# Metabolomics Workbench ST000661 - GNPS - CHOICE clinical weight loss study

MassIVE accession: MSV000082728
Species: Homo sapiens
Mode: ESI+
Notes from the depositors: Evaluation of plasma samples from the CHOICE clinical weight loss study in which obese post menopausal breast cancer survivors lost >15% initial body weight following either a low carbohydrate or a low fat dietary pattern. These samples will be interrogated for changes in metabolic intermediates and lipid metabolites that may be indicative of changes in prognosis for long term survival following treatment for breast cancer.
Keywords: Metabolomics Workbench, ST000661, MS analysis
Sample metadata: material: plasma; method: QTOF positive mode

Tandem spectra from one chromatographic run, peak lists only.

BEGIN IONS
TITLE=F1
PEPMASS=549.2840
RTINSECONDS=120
59.0644 19
104.1085 3
125.0006 1
184.0732 11
185.0756 2
229.0027 1
435.1682 2
489.2398 2
490.2387 4
493.2751 1
531.3641 3
547.5562 1
547.5897 1
549.2863 100
END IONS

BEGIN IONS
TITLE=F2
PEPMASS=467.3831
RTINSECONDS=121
59.0647 31
59.0764 10
195.0343 5
215.0883 6
248.2439 8
259.0187 6
319.2656 5
396.3239 10
404.3564 17
432.3556 19
432.3807 11
450.3700 8
467.3844 100
END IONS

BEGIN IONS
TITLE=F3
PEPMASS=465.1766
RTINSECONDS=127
83.0526 4
113.0005 9
117.0108 6
147.0208 6
165.0307 7
195.0422 15
213.0524 46
225.0555 2
259.0140 63
265.1602 2
283.0495 3
409.1217 8
447.1679 3
465.1779 100
END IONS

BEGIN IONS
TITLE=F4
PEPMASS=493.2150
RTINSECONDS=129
147.1154 3
159.0841 2
205.0445 2
215.1431 5
223.0491 14
244.9952 3
271.2046 9
279.1127 14
321.0287 21
335.1782 19
377.0908 39
433.1539 100
437.1707 4
END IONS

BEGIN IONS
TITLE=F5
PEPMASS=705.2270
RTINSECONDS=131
217.0178 49
455.1339 24
511.1966 93
511.2932 2
705.2244 100
END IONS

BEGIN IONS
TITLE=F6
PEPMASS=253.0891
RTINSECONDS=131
59.0640 48
88.9383 2
114.9552 3
116.9684 88
134.9778 7
152.9895 3
195.0358 100
253.0918 6
END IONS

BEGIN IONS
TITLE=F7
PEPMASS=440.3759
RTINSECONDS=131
67.0561 1
85.0315 5
279.2191 5
279.2639 2
311.1213 4
387.3203 13
440.3760 100
END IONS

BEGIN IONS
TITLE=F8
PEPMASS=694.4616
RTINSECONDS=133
125.0016 1
184.0743 24
500.1738 3
500.3992 2
574.4172 9
579.5352 37
593.4127 4
634.4261 11
634.4472 6
635.3217 2
653.3812 3
653.3954 2
692.2701 5
694.4640 100
END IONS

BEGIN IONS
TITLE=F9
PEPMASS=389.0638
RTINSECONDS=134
116.9685 33
134.9792 4
152.9897 2
195.0361 100
371.0542 15
389.0645 4
END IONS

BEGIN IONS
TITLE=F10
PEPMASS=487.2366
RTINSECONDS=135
146.8739 7
148.8919 6
217.0989 4
232.9827 24
235.1078 11
281.0702 8
324.9088 26
340.9081 2
366.9574 2
427.0120 100
445.0231 8
487.2375 35
END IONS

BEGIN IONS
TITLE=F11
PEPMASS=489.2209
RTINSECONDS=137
146.8766 4
148.8890 6
232.9843 54
250.9899 3
294.9944 14
295.2046 2
321.0349 3
377.0890 12
429.1426 11
489.2223 100
END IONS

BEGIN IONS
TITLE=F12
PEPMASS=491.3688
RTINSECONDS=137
116.9658 6
195.0379 23
211.1311 10
232.9818 7
233.9918 7
234.9924 5
235.0801 21
239.1614 7
247.1701 4
297.1284 4
431.1276 12
431.1745 11
433.2625 3
491.3702 100
END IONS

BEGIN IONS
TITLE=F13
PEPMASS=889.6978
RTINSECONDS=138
573.4089 5
633.4293 6
829.5194 8
829.5792 2
829.6367 100
829.7131 2
831.6240 2
847.6110 3
847.6531 17
848.6293 16
889.7008 19
END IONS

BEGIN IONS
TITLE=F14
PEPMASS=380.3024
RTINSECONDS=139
149.0233 15
150.0287 19
250.0643 4
279.2170 100
280.2162 16
297.1929 11
297.2342 14
298.1914 25
320.2400 9
339.2560 18
339.2820 6
380.3039 13
END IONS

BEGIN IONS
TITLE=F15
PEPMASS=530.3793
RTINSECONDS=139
232.9826 27
233.0032 3
341.3037 4
387.1325 2
429.1394 4
471.2990 9
489.2216 100
489.3198 2
507.2276 6
530.3786 23
END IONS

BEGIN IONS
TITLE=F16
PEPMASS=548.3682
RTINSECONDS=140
104.1098 8
105.1104 12
184.0709 10
232.9783 12
319.1945 5
341.3091 5
342.3073 7
487.2816 9
488.3162 12
489.2256 17
489.2853 100
490.2301 23
507.1990 43
507.3456 12
END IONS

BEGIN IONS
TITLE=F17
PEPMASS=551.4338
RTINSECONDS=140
150.8897 4
184.0746 36
185.0790 7
232.9778 2
232.9895 3
295.1941 97
313.2068 9
473.2457 5
490.2185 9
491.2261 34
491.3004 7
491.3223 7
533.4556 10
551.4336 100
END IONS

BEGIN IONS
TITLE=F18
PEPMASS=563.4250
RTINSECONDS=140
59.0621 1
104.1124 2
162.9564 1
283.1907 9
295.1894 2
307.0120 2
339.2488 10
371.0527 1
503.2077 1
504.2518 13
507.2995 1
545.4176 5
545.4479 1
563.4290 100
END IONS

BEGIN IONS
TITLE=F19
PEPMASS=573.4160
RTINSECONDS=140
146.9880 2
195.0366 12
195.0483 2
234.9773 1
453.1810 33
513.2102 4
514.3021 4
555.4426 2
573.4138 100
END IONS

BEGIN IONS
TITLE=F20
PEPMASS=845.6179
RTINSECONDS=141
184.0710 5
546.3444 4
588.1993 2
650.4370 12
651.4399 29
651.4792 4
687.4282 4
784.4162 2
785.3901 8
785.4370 3
785.4769 5
827.4636 4
842.9117 5
845.6173 100
END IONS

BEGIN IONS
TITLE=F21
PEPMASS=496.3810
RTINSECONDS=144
60.0835 3
86.0974 2
86.1059 3
104.1087 22
125.0013 3
184.0713 100
313.2712 23
455.2770 5
478.3260 34
END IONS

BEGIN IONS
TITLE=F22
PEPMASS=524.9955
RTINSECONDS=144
86.0975 4
104.1080 16
125.0006 9
166.0630 3
184.0734 100
258.1077 3
341.3023 7
506.3590 51
507.3585 7
522.6968 3
522.7171 6
END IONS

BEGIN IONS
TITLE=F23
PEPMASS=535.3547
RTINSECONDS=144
104.1086 9
146.9847 4
195.0584 8
240.1002 3
341.3002 6
414.9529 6
440.1154 5
453.1756 5
487.2814 9
490.3131 13
506.3668 26
524.3647 9
526.3502 7
535.3526 100
END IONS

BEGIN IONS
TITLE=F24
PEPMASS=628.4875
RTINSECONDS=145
60.0842 4
104.1073 74
105.1112 15
262.0824 4
341.3033 3
465.2351 28
487.2788 49
525.2422 12
546.3515 100
568.3322 13
611.4623 5
626.5129 6
END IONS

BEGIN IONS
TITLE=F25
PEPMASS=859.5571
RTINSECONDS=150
104.1090 5
184.0727 2
506.3542 4
521.2624 6
524.3673 4
546.3560 4
562.3101 3
577.2781 4
577.3066 4
763.2910 3
799.3649 2
799.5269 4
844.5742 4
859.5471 100
END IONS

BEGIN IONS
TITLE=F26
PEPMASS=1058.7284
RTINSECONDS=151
104.1084 30
482.3151 12
493.3219 28
524.3711 33
525.3864 12
546.3548 32
546.3723 13
547.3652 13
917.4370 22
997.5836 17
998.4973 17
998.5309 59
998.6553 100
1040.7268 18
END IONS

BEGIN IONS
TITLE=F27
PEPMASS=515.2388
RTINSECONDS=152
146.8720 2
148.8867 3
190.9327 2
217.0168 1
232.2581 2
232.9826 32
250.9919 3
273.1809 1
319.1917 1
321.2112 6
515.2383 100
END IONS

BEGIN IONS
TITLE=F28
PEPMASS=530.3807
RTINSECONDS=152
104.1069 6
146.8814 4
217.0199 3
321.2035 5
334.1739 2
336.1244 3
341.3015 6
347.3185 6
471.3030 32
471.3278 3
489.1871 7
489.3281 7
530.3815 100
END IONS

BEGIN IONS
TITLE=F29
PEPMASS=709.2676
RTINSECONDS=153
232.9847 6
324.9060 14
366.9657 2
427.0109 90
445.0202 9
515.2337 3
709.2672 100
END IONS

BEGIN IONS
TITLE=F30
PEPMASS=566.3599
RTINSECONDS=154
116.9669 6
195.0348 26
196.0388 7
219.1761 16
310.9926 10
329.0051 20
371.0550 43
372.0558 100
504.7498 5
506.2531 5
525.2094 19
525.2686 11
530.4410 5
566.3636 7
END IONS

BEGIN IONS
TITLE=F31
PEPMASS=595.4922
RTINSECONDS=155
279.2336 8
391.3528 11
399.3226 6
401.1934 64
403.3555 7
421.3749 6
435.3485 17
445.3676 6
463.3706 9
523.4462 6
559.4688 56
560.4686 10
577.4802 100
595.4872 83
END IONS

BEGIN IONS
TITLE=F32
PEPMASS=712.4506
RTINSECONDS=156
184.0734 4
337.0145 4
518.3824 6
525.1766 9
529.3800 17
581.2435 22
582.2558 5
635.2734 4
637.3043 84
638.3108 3
653.3730 27
659.2686 6
659.2885 22
712.4513 100
END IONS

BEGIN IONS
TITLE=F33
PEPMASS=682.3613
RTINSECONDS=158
337.0238 1
393.0836 1
525.1827 3
581.2402 11
637.3045 25
680.2315 1
682.3625 100
END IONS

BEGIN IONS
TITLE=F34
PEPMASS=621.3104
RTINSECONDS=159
148.8878 2
241.0652 2
269.1279 2
297.1199 7
324.9037 1
337.0297 4
353.1869 15
427.0092 13
445.0098 4
479.2011 3
565.2228 5
565.2478 2
603.0339 6
621.3126 100
END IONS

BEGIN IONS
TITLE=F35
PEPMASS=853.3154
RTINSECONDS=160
217.0174 35
659.2858 69
735.2705 1
853.3141 100
END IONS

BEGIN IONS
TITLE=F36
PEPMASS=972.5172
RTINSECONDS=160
581.2425 14
637.3051 100
654.3312 26
END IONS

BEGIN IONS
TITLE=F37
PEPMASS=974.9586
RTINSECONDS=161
525.1790 3
581.2402 18
637.3050 100
638.3089 6
639.3096 3
640.3173 3
654.3328 13
659.2852 80
966.4468 5
974.9532 85
END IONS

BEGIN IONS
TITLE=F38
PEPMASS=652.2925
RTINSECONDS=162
184.0733 100
581.2434 8
616.1808 51
635.1675 17
635.2863 74
637.2864 21
637.3035 66
END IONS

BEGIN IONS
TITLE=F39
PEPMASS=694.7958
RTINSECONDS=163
184.0730 2
337.0259 2
525.1735 6
525.1879 2
579.3864 4
579.5341 100
581.2427 12
634.4361 8
637.3051 32
656.2795 13
658.2578 2
686.2863 8
694.8030 17
END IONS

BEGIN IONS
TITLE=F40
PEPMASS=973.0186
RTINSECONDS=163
581.2431 15
582.2437 6
637.3033 100
638.3070 46
654.3302 23
655.3354 11
END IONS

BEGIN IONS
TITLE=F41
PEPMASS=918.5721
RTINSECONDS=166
282.2774 2
525.1790 6
581.2428 29
637.3055 100
918.5789 81
END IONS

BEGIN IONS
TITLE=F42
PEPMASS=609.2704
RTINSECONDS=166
147.1172 3
165.1267 2
193.1207 8
195.0384 1
223.0454 1
229.0992 2
257.0919 5
361.0949 6
415.2064 42
549.1913 2
549.2070 6
553.2110 14
553.2444 2
609.2717 100
END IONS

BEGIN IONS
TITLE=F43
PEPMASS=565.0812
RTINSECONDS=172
116.9693 3
195.0362 24
268.9486 4
310.9980 4
329.0078 15
353.0457 3
371.0538 100
565.0821 8
END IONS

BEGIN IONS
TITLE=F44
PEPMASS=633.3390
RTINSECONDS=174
59.0643 11
299.1407 13
353.1987 8
355.2206 8
497.1463 11
498.1484 46
555.1469 11
560.1402 9
560.1649 10
571.1812 46
605.1730 10
615.1740 23
616.1767 31
633.3447 100
END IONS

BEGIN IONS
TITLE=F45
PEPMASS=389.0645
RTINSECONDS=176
116.9686 36
134.9788 5
152.9889 3
195.0357 100
371.0534 16
389.0627 6
END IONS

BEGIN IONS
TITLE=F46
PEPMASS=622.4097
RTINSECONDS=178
184.0705 25
435.1612 5
622.4158 100
END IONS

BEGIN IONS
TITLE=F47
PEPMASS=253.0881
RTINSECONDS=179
59.0633 43
88.9384 3
114.9522 4
116.9684 81
134.9788 6
152.9886 4
195.0354 100
253.0888 11
END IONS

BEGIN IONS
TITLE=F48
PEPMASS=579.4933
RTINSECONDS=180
59.0624 2
121.1044 5
139.1113 5
195.0377 16
361.7430 8
385.2137 17
407.3441 4
543.4719 5
561.4700 31
561.4978 25
579.4941 100
END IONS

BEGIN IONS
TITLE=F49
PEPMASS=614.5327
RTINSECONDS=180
133.1057 7
179.1508 6
245.2215 17
263.2354 28
281.2476 100
281.2644 13
299.2609 22
299.2843 6
317.2716 80
484.3811 7
561.4767 21
579.4990 50
597.5162 73
614.5366 29
END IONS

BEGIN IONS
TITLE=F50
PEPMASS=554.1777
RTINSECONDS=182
207.0290 6
207.0451 5
223.0639 23
249.0003 2
266.9975 21
267.0149 7
281.0486 18
281.0640 7
297.0868 6
355.0716 58
371.1013 100
371.1313 3
519.1348 5
554.1774 5
END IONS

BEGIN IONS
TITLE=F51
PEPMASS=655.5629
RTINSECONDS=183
59.0625 9
581.2399 8
582.2531 17
620.2921 6
638.2900 17
638.3099 30
638.3442 14
655.5626 100
END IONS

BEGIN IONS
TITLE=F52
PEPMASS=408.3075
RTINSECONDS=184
81.0224 10
94.0286 8
150.0833 7
164.0991 31
192.1367 8
195.0340 21
206.1486 9
214.1591 12
221.1759 63
250.1781 100
266.1729 50
362.3042 35
406.2943 24
408.3084 73
END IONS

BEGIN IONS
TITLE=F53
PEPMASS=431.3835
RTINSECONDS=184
116.9704 20
134.9794 7
195.0371 63
237.0826 100
277.1253 3
431.3834 6
END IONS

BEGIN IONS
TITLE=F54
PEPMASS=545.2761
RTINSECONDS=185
165.0347 3
183.0403 9
229.0019 37
379.1106 15
427.0127 6
435.1704 100
435.2223 3
485.2837 4
527.0992 3
545.2748 40
END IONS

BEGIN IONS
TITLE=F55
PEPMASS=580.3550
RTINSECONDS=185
59.0617 4
116.9681 11
195.0354 100
580.3533 24
END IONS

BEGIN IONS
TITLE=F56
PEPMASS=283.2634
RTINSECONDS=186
86.0503 19
95.0897 19
114.9620 100
121.0991 40
149.1351 25
163.1535 26
171.0283 47
180.9747 56
181.1578 28
227.0856 23
241.1562 32
247.2644 33
265.2359 42
283.2661 81
END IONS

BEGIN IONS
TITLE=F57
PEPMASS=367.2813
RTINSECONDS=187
59.0615 4
195.0364 13
309.0371 11
367.2785 100
END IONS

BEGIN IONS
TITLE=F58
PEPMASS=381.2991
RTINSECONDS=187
116.9678 10
149.0283 5
195.0371 14
298.1469 8
303.9739 7
321.2025 12
321.2265 16
381.3046 100
END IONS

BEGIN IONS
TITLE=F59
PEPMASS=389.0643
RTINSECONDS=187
116.9685 34
134.9791 5
152.9890 2
195.0360 100
371.0538 18
389.0644 6
END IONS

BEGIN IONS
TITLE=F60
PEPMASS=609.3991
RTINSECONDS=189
167.0712 10
195.0379 2
415.2075 100
431.3972 4
432.3904 3
433.3679 16
433.3947 8
609.3986 74
END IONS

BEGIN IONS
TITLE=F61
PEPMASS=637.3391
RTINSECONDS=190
165.0904 8
232.9830 33
293.0031 5
325.0295 13
339.8816 4
393.0807 7
442.9911 7
503.2376 74
517.2554 23
525.1785 8
577.2744 100
581.2465 34
619.0076 14
637.3382 38
END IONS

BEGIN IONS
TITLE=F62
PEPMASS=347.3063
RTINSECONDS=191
57.0758 9
71.0895 5
81.0747 12
82.0772 10
86.1082 8
96.0871 6
255.2607 34
255.2821 9
264.1087 9
273.2647 16
327.2945 27
329.2571 10
329.2986 100
347.3093 37
END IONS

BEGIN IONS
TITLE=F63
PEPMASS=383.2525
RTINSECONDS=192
309.2096 4
323.2242 100
326.7611 3
341.2367 11
383.2558 45
END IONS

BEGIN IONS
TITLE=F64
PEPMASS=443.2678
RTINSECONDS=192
112.9918 2
309.2103 100
323.2241 16
327.2189 12
383.2436 16
383.2761 3
443.2657 79
END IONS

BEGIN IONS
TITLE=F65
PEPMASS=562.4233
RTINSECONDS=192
104.1062 3
184.0699 6
217.0180 100
218.0225 25
367.2908 5
368.2856 8
502.2820 7
520.2884 4
562.4169 79
END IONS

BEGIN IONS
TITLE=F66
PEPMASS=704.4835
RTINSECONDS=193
184.0732 69
184.0960 4
309.2000 39
309.2139 16
514.3113 54
532.2957 7
644.3553 8
644.4502 30
663.4583 8
667.5103 31
686.4399 100
END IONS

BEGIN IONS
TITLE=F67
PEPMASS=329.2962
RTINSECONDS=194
57.0726 1
58.0771 5
98.9852 4
329.2949 100
END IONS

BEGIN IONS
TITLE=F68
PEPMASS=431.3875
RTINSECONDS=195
97.1015 4
116.9680 20
134.9764 3
137.1006 7
161.0359 15
165.0915 100
179.0483 10
195.0370 75
225.0105 11
237.0815 78
237.1357 4
279.1201 7
349.1902 3
431.3853 67
END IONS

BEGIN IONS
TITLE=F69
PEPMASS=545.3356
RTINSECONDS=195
98.9395 4
140.9867 4
195.0442 8
201.0443 100
351.3074 44
427.0048 5
485.2125 4
486.9451 14
503.1966 2
END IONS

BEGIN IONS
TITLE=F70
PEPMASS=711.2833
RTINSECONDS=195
232.9808 6
324.9068 13
366.9474 3
427.0116 100
445.0221 7
693.2753 5
711.2797 92
END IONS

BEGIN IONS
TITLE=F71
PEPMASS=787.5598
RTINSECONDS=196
184.0768 2
309.2112 21
383.2448 12
401.2606 7
423.2441 3
443.2702 73
443.3026 3
593.4093 3
635.4883 9
653.4855 3
727.5271 3
727.5518 29
769.6008 4
787.5602 100
END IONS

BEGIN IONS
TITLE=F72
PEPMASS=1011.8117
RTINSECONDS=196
309.2103 8
383.2469 3
667.5147 90
667.5587 5
727.5375 24
1011.8110 100
END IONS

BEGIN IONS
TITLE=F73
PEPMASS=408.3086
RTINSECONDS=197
81.0195 21
94.0298 13
178.1210 12
192.1356 7
206.1140 7
206.1531 22
220.1660 8
221.1751 100
250.1770 100
266.1729 30
307.2503 18
362.3040 26
390.2833 6
408.3065 41
END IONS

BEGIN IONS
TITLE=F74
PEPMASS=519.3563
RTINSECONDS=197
195.0383 100
232.9866 18
326.2829 86
416.3567 97
499.3497 27
END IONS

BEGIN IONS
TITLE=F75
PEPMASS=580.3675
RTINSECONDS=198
116.9678 12
134.9788 3
195.0353 100
219.1762 6
386.2253 2
539.2346 3
END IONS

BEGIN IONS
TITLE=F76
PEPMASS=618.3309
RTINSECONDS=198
116.9708 1
195.0413 1
232.9894 1
339.8875 1
441.9955 2
460.1718 4
517.2509 11
536.2264 1
558.1668 1
559.1644 2
559.1938 2
618.3265 100
END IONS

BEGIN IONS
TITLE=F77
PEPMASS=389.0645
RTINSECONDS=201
116.9687 32
134.9792 5
152.9884 3
195.0364 100
371.0546 16
389.0662 5
END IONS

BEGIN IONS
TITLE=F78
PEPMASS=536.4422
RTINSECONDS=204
59.0641 9
59.0731 2
140.0703 11
164.0702 7
236.1245 5
281.0530 6
442.3766 6
442.3973 3
460.3814 32
478.3898 86
478.4127 3
536.4348 100
END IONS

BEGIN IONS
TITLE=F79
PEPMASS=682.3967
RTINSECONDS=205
59.0630 7
165.0311 3
297.1209 4
353.1864 9
353.2069 3
428.0049 2
488.3919 4
525.1987 3
581.2733 34
622.1790 2
637.3372 87
682.3973 100
END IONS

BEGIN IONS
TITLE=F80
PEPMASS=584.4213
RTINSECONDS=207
116.9716 3
133.1013 4
195.0352 16
195.0532 4
196.0361 4
298.1323 3
371.0566 3
371.0695 8
372.0573 20
389.0681 6
390.0687 15
492.3694 14
543.3615 9
584.4197 100
END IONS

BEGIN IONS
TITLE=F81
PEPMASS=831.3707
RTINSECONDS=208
195.0356 20
441.9914 7
581.2803 3
618.0049 11
618.9836 3
619.0104 14
619.0309 6
637.1682 6
637.3367 15
771.0162 3
771.2689 2
813.0431 24
813.1019 3
831.3629 100
END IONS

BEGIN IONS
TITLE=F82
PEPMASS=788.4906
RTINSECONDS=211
59.0639 7
184.0745 36
647.4730 2
729.3342 3
770.5089 3
770.5441 8
788.4996 100
END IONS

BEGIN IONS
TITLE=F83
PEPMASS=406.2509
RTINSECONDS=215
153.1033 4
195.0393 10
196.0393 4
196.1121 10
216.9630 6
257.9102 3
387.9375 4
406.2498 100
END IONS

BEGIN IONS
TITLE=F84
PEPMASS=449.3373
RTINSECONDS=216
59.0637 34
84.0825 9
116.9686 56
170.9110 13
195.0348 48
255.0007 11
255.0908 11
279.2340 46
331.9440 6
431.0164 100
END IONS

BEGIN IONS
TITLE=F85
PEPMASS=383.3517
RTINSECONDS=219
57.0725 6
59.0692 3
67.0580 14
67.0681 2
69.0741 6
81.0759 4
95.0935 4
109.1021 100
127.1132 19
127.1257 3
239.2397 10
323.2241 3
365.3442 18
END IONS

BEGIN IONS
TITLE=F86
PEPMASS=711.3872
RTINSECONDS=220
59.0642 39
219.1741 3
427.0063 19
711.3845 100
END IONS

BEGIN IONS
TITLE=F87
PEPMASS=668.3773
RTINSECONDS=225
195.0376 3
353.1848 10
595.2912 10
651.3582 100
651.4013 10
668.3843 18
END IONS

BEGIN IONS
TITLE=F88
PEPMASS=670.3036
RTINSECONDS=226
385.1583 3
541.1829 22
597.2167 33
597.2432 23
636.0146 14
653.2830 100
653.3011 48
670.3062 50
END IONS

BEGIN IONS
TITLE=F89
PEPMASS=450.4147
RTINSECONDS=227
89.0575 3
107.0730 13
151.0957 17
195.0348 22
341.0159 17
347.3175 98
433.3889 35
450.4159 100
END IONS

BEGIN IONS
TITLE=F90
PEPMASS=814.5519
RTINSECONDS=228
184.0734 15
796.5453 17
814.5578 100
END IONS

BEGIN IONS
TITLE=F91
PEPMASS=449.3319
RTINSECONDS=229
59.0635 22
116.9689 16
125.0692 3
195.0398 48
244.8227 14
255.0010 41
273.0127 19
330.9298 32
346.9271 22
388.9901 17
389.0514 6
431.0142 69
431.3547 6
449.3338 100
END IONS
